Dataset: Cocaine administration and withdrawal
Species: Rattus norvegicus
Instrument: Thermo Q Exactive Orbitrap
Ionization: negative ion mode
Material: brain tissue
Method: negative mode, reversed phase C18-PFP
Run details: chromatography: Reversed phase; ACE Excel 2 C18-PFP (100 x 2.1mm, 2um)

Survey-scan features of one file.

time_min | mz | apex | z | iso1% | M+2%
0.67 | 304.0 | 6.2e4 | - | - | -
0.67 | 415.9 | 4.8e4 | - | - | -
0.67 | 393.2 | 4.4e4 | - | - | -
0.67 | 276.2 | 4.4e4 | - | - | -
0.67 | 252.1 | 4.1e4 | - | - | -
0.68 | 298.0 | 2.8e5 | 1 | 20 | -
0.68 | 305.1 | 2.4e5 | 1 | 18 | 12
0.68 | 318.0 | 9.6e4 | 1 | 20 | -
0.68 | 394.0 | 8.9e4 | 1 | 38 | -
0.68 | 268.0 | 7.6e4 | - | - | -
0.68 | 269.1 | 5.7e4 | - | - | -
0.68 | 270.1 | 4.0e4 | - | - | -
0.68 | 179.0 | 1.8e6 | 1 | 8 | 16
0.68 | 186.1 | 7.3e5 | 1 | 11 | 5
0.68 | 366.1 | 4.2e5 | 1 | 14 | 10
0.68 | 185.1 | 2.7e5 | - | - | -
0.68 | 119.0 | 2.3e5 | - | - | -
0.68 | 325.1 | 2.3e5 | 1 | 23 | 12
0.68 | 373.1 | 1.8e5 | 1 | 25 | -
0.68 | 332.2 | 1.8e5 | - | - | -
0.68 | 101.0 | 1.6e5 | - | - | -
0.68 | 365.2 | 1.3e5 | - | - | -
0.68 | 404.0 | 1.1e5 | - | - | -
0.68 | 286.1 | 7.9e4 | - | - | -
0.68 | 435.9 | 7.9e4 | 1 | 34 | -
0.68 | 117.0 | 7.8e4 | - | - | -
0.68 | 372.2 | 7.6e4 | - | - | -
0.68 | 184.1 | 7.2e4 | - | - | -
0.68 | 143.1 | 6.5e4 | - | - | -
0.68 | 93.0 | 6.3e4 | - | - | -
0.68 | 381.0 | 6.3e4 | 1 | 39 | -
0.68 | 388.0 | 6.3e4 | - | - | -
0.68 | 105.1 | 5.4e4 | - | - | -
0.68 | 279.0 | 4.9e4 | - | - | -
0.68 | 261.0 | 4.5e4 | 1 | 24 | -
0.68 | 149.1 | 4.4e4 | - | - | -
0.68 | 123.1 | 4.3e4 | - | - | -
0.68 | 443.1 | 4.0e4 | - | - | -
0.68 | 411.1 | 3.9e4 | - | - | -
0.68 | 331.1 | 3.9e4 | - | - | -
